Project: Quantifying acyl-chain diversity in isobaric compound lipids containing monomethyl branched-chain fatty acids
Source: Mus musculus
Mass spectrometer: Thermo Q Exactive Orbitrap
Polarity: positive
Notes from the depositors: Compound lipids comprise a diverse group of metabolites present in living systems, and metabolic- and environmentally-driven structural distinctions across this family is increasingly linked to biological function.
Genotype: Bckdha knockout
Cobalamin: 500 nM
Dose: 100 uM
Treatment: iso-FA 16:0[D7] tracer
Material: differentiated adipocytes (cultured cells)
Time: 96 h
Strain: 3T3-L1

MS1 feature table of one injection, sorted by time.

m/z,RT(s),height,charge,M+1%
844.737,862,3.1e5,1,57
848.768,866,3.3e6,1,59
850.783,866,2.6e6,1,52
824.767,866,1.7e6,1,48
846.753,866,1.5e6,1,68
876.799,866,1.4e6,1,56
818.722,866,1.1e6,1,67
794.721,866,1.0e6,1,60
874.784,866,1.0e6,1,66
792.706,866,7.4e5,1,54
878.813,866,6.9e5,1,63
836.768,866,6.5e5,1,46
829.796,866,5.6e5,1,56
834.753,866,5.3e5,1,56
796.736,866,5.1e5,1,48
862.784,866,4.5e5,1,58
857.827,866,4.1e5,1,54
808.737,866,3.9e5,-,-
827.780,866,3.6e5,1,59
855.812,866,3.5e5,1,65
872.768,866,3.3e5,1,62
864.799,866,3.3e5,1,59
904.830,866,3.2e5,1,58
848.769,871,7.7e5,1,57
820.738,871,7.6e5,1,42
822.753,871,7.0e5,1,50
850.784,871,7.0e5,1,51
846.753,871,3.7e5,1,62
876.800,871,3.5e5,-,-
824.767,871,3.3e5,-,-
393.289,872,1.6e6,1,13
261.148,872,3.7e5,1,19
822.753,880,1.4e6,1,53
848.768,880,1.4e6,1,65
820.737,880,1.3e6,1,60
850.783,880,1.1e6,1,56
824.767,880,6.6e5,1,51
846.753,880,6.6e5,1,64
876.799,880,5.5e5,1,71
818.722,880,4.5e5,1,62
794.722,880,4.2e5,1,47
874.784,880,4.1e5,1,81
792.706,880,3.4e5,1,44
848.768,882,7.5e5,1,60
822.752,882,7.4e5,1,52
820.737,882,6.4e5,1,56
876.799,882,3.6e5,1,69
846.753,882,3.5e5,1,48
848.768,886,4.3e5,1,54
822.753,886,3.7e5,1,66
820.737,886,3.1e5,1,72
783.573,888,3.4e5,-,-
372.318,890,8.9e5,-,-
823.756,893,4.5e5,-,-
821.741,893,3.9e5,-,-
846.753,893,3.6e5,1,63
393.297,894,1.6e6,1,25
416.372,894,2.9e6,1,28
259.190,894,6.0e5,-,-
430.388,894,3.1e5,-,-
848.769,896,7.8e5,1,54
822.753,896,7.0e5,-,-
850.784,896,6.6e5,1,50
820.738,896,6.6e5,-,-
876.800,896,3.8e5,1,58
824.767,896,3.6e5,1,51
824.767,900,3.4e5,-,-
848.769,901,1.1e6,1,60
822.753,901,1.1e6,1,50
850.784,901,9.8e5,1,55
824.768,901,5.2e5,1,56
876.800,901,5.0e5,1,69
874.784,901,3.5e5,1,65
878.814,901,3.3e5,1,47
820.738,902,1.1e6,1,53
846.753,902,5.5e5,1,67
818.722,902,3.7e5,1,51
794.721,902,3.7e5,1,43
822.753,907,2.2e6,1,59
848.768,907,2.2e6,1,56
820.737,907,2.0e6,1,57
850.783,907,1.9e6,1,48
824.767,907,1.2e6,1,54
846.753,907,1.0e6,1,54
876.799,907,1.0e6,1,58
874.784,907,6.5e5,1,62
818.722,907,6.2e5,1,66
878.814,907,6.0e5,1,44
794.721,907,5.7e5,1,50
701.618,907,4.9e5,1,50
836.768,907,4.3e5,1,50
792.706,907,4.0e5,1,53
834.753,907,3.8e5,1,62
796.736,907,3.8e5,1,46
829.796,907,3.6e5,1,50
848.769,908,1.3e6,-,-
850.784,908,1.1e6,-,-
846.753,908,6.4e5,-,-
794.722,908,4.1e5,-,-
825.771,908,3.7e5,-,-
852.796,908,3.6e5,-,-
848.768,911,5.1e5,1,53
822.752,911,4.8e5,1,52
820.737,911,4.6e5,1,44
850.783,911,4.3e5,1,56
722.430,915,4.1e5,1,50
666.367,915,4.3e5,-,-
708.414,917,3.9e5,-,-
822.753,917,9.4e5,-,-
820.737,917,8.0e5,1,56
850.784,917,7.1e5,1,51
849.773,917,5.7e5,-,-
876.799,917,4.1e5,1,69
621.309,917,3.8e5,-,-
848.769,918,8.9e5,1,54
820.737,918,7.9e5,1,50
822.753,918,7.3e5,1,65
850.783,918,6.8e5,1,63
824.766,918,4.5e5,-,-
876.799,918,4.3e5,1,68
846.753,918,4.0e5,-,-
822.752,920,1.3e6,1,46
848.768,920,1.1e6,1,61
850.784,920,1.1e6,1,47
820.737,920,1.0e6,1,52
824.767,920,6.4e5,1,44
876.799,920,5.5e5,1,50
846.753,920,4.8e5,1,52
818.722,920,3.4e5,1,64
794.721,920,3.3e5,1,56
422.326,927,9.9e5,-,-
822.753,928,2.2e6,1,52
820.737,928,1.9e6,1,60
848.768,928,1.8e6,1,62
850.783,928,1.5e6,1,50
846.753,928,9.3e5,1,57
876.799,928,7.7e5,1,53
818.722,928,7.5e5,-,-
874.784,928,6.0e5,1,57
794.721,928,5.8e5,1,51
878.813,928,4.7e5,-,-
792.706,928,3.9e5,-,-
834.753,928,3.8e5,-,-
836.767,928,3.7e5,-,-
796.737,928,3.3e5,-,-
829.796,928,3.3e5,-,-
827.710,928,3.2e5,-,-
850.783,930,3.0e6,1,54
824.767,930,2.0e6,1,49
846.753,930,1.6e6,1,58
876.799,930,1.5e6,1,57
818.722,930,1.3e6,1,55
874.784,930,1.1e6,1,54
794.721,930,1.1e6,1,57
430.243,930,1.0e6,1,7
792.706,930,7.9e5,1,50
796.736,930,6.6e5,1,43
836.768,930,6.3e5,1,54
829.796,930,6.1e5,1,53
834.753,930,5.8e5,1,52
864.800,930,4.2e5,1,39
808.737,930,4.2e5,1,46
855.813,930,4.2e5,1,56
857.827,930,4.1e5,-,-
391.310,930,3.4e5,1,29
872.768,930,3.4e5,-,-
904.830,930,3.3e5,-,-
805.549,931,9.9e5,-,-
804.545,934,3.2e6,-,-
451.360,934,1.1e6,-,-
415.272,934,9.7e5,-,-
391.257,934,3.8e5,-,-
391.263,938,3.5e5,-,-
822.753,942,2.8e6,1,53
820.737,942,2.6e6,1,56
848.768,942,2.5e6,1,54
850.783,942,1.8e6,1,58
824.767,942,1.3e6,1,54
846.753,942,1.3e6,1,53
876.800,942,9.3e5,1,54
794.721,942,8.8e5,1,53
818.722,942,8.6e5,1,57
874.785,942,6.7e5,1,66
792.706,942,5.9e5,1,61
836.768,942,4.8e5,1,46
878.814,942,4.7e5,1,48
834.753,942,4.6e5,1,52
796.736,942,4.4e5,1,55
829.796,942,4.2e5,1,49
857.827,942,3.1e5,-,-
822.753,944,2.3e6,1,54
820.737,944,2.0e6,1,54
848.768,944,1.9e6,1,55
850.783,944,1.5e6,1,57
846.753,944,9.3e5,1,62
876.799,944,8.0e5,-,-
818.722,944,7.2e5,1,51
794.722,944,6.2e5,-,-
874.785,944,5.5e5,1,77
792.706,944,4.5e5,-,-
878.814,944,3.5e5,1,76
829.796,944,3.5e5,-,-
834.753,944,3.2e5,-,-
796.736,944,3.2e5,-,-
824.767,947,4.3e5,1,60
312.325,948,5.0e5,-,-
850.783,950,3.0e6,1,53
846.753,950,2.0e6,1,55
876.799,950,1.6e6,1,57
818.722,950,1.5e6,1,49
794.722,950,1.3e6,1,53
792.706,950,1.0e6,1,52
874.784,950,9.9e5,1,65
836.769,950,8.0e5,1,50
834.753,950,7.3e5,1,49
796.737,950,6.6e5,1,52
829.797,950,6.2e5,-,-
862.784,950,5.2e5,1,46
808.737,950,5.1e5,-,-
857.827,950,4.7e5,1,55
827.781,950,4.1e5,-,-
855.811,950,3.8e5,-,-
902.815,950,3.6e5,-,-
864.799,950,3.6e5,1,49
872.768,950,3.4e5,1,56
825.693,950,3.3e5,-,-
806.722,950,3.2e5,-,-
844.738,950,3.1e5,-,-
904.830,950,3.1e5,1,56
822.753,952,2.8e6,1,53
820.738,952,2.5e6,1,58
848.769,952,2.5e6,1,64
850.784,952,1.8e6,1,56
824.768,952,1.4e6,1,51
846.753,952,1.2e6,1,60
876.800,952,1.0e6,1,69
818.722,952,9.2e5,1,59
874.784,952,7.9e5,1,59
794.722,952,7.9e5,1,53
792.706,952,5.4e5,1,61
796.737,952,4.7e5,-,-
836.769,952,4.4e5,1,60
829.797,952,4.0e5,-,-
834.753,952,3.6e5,-,-
857.827,952,3.4e5,1,59
862.784,952,3.2e5,-,-
822.753,958,6.4e5,1,50
848.769,958,5.2e5,1,62
850.784,958,5.1e5,1,45
820.738,958,5.1e5,1,58
850.784,962,3.2e6,1,54
846.754,962,1.7e6,1,65
876.799,962,1.7e6,1,54
818.722,962,1.4e6,1,54
794.722,962,1.2e6,1,60
874.784,962,1.2e6,1,57
792.706,962,9.0e5,1,47
836.769,962,7.8e5,1,51
834.754,962,7.0e5,1,62
796.737,962,6.6e5,1,50
829.797,962,6.2e5,1,59
862.785,962,5.0e5,1,75
857.827,962,4.6e5,1,52
855.813,962,4.6e5,-,-
827.781,962,4.3e5,-,-
808.737,962,4.2e5,1,54
902.815,962,3.8e5,1,51
904.830,962,3.5e5,1,47
864.799,962,3.3e5,1,69
872.768,962,3.3e5,1,68
831.811,962,3.2e5,-,-
806.722,962,3.2e5,1,55
368.424,963,3.7e5,-,-
820.738,967,6.9e5,1,55
391.263,970,3.1e5,-,-
822.753,972,6.4e5,1,51
848.769,972,5.6e5,1,60
820.738,972,4.8e5,1,67
824.767,972,3.2e5,-,-
822.753,976,1.3e6,1,65
848.769,976,1.2e6,1,57
820.738,976,1.1e6,1,51
850.784,976,9.9e5,1,63
876.801,976,5.9e5,1,47
846.753,976,4.8e5,1,63
818.722,976,3.9e5,-,-
874.785,976,3.6e5,1,75
794.722,976,3.4e5,1,58
836.768,976,3.3e5,1,36
820.738,979,6.0e5,-,-
823.757,979,3.8e5,-,-
824.767,979,3.6e5,-,-
848.769,981,5.7e5,1,54
822.753,984,8.9e5,1,51
820.738,984,7.1e5,-,-
849.773,984,5.1e5,-,-
824.767,984,4.8e5,1,42
876.800,984,3.9e5,1,66
846.753,984,3.7e5,1,60
776.231,984,3.5e5,-,-
801.552,985,1.2e6,1,56
829.584,985,6.0e5,1,53
822.481,985,5.8e5,1,61
219.174,985,5.0e5,1,19
822.753,986,1.6e6,1,52
848.769,986,1.5e6,1,50
820.738,986,1.4e6,1,56
850.784,986,1.1e6,1,60
824.767,986,7.5e5,-,-
846.753,986,6.7e5,1,61
818.722,986,5.5e5,1,57
876.800,986,5.4e5,1,55
794.722,986,5.3e5,1,50
874.784,986,3.9e5,1,69
792.707,986,3.7e5,1,50
878.814,986,3.2e5,1,49
312.325,986,3.2e5,1,24
825.772,989,3.3e5,1,30
818.723,990,4.4e5,-,-
471.378,993,3.9e5,1,31
449.396,994,8.7e5,-,-
821.741,995,4.8e5,-,-
494.454,996,8.4e5,-,-
402.395,996,8.3e5,-,-
466.423,996,3.6e5,-,-
822.753,1000,1.4e6,1,52
848.769,1000,1.3e6,1,56
820.738,1000,1.2e6,1,54
850.784,1000,1.1e6,1,52
824.767,1000,6.6e5,1,51
846.754,1000,6.3e5,1,62
876.800,1000,5.5e5,1,70
818.723,1000,3.8e5,1,66
874.785,1000,3.8e5,1,76
794.722,1000,3.5e5,1,70
435.321,1001,1.0e6,-,-
338.341,1001,5.7e5,1,29
419.315,1001,1.0e6,1,31
441.297,1002,3.7e5,1,35
822.753,1008,2.0e6,1,50
848.769,1008,1.6e6,1,64
820.738,1008,1.5e6,1,55
850.784,1008,1.4e6,-,-
824.768,1008,9.6e5,1,52
846.754,1008,7.5e5,-,-
818.723,1008,4.9e5,1,58
874.785,1008,4.6e5,1,70
852.796,1008,4.4e5,-,-
794.722,1008,4.4e5,1,62
836.769,1008,3.5e5,1,49
822.753,1010,1.9e6,1,54
848.769,1010,1.7e6,1,59
820.738,1010,1.7e6,1,51
850.784,1010,1.5e6,1,56
824.767,1010,8.9e5,1,59
846.754,1010,7.5e5,1,56
876.800,1010,7.2e5,1,57
818.722,1010,5.4e5,1,52
794.722,1010,5.2e5,1,59
874.785,1010,5.2e5,1,58
878.814,1010,3.8e5,1,52
796.737,1010,3.4e5,1,39
836.768,1010,3.3e5,1,54
792.707,1010,3.2e5,1,50
822.753,1013,2.2e6,1,58
848.769,1013,2.0e6,1,58
850.784,1013,1.7e6,1,58
820.738,1013,1.7e6,1,53
824.768,1013,1.2e6,1,52
876.801,1013,9.1e5,1,64
846.754,1013,7.5e5,1,66
874.785,1013,5.9e5,1,59
878.814,1013,5.5e5,1,52
818.723,1013,4.9e5,1,60
794.722,1013,4.8e5,1,57
836.768,1013,4.0e5,1,54
796.737,1013,3.5e5,1,43
792.707,1013,3.4e5,-,-
829.797,1013,3.4e5,1,42
820.738,1016,1.1e6,1,55
850.784,1016,1.1e6,1,52
846.754,1016,5.6e5,-,-
822.753,1017,1.3e6,1,56
848.769,1017,1.1e6,1,60
824.768,1017,6.5e5,1,52
876.800,1017,5.4e5,1,58
874.785,1017,3.6e5,1,66
818.723,1017,3.6e5,1,49
794.722,1017,3.2e5,1,60
399.346,1019,3.4e5,-,-
822.753,1021,2.9e6,1,51
848.769,1021,2.5e6,1,58
820.738,1021,2.3e6,1,51
850.784,1021,2.2e6,1,58
824.768,1021,1.5e6,1,51
876.800,1021,1.1e6,1,64
846.754,1021,9.3e5,1,69
874.785,1021,7.5e5,1,64
794.722,1021,6.8e5,1,57
878.814,1021,6.2e5,1,52
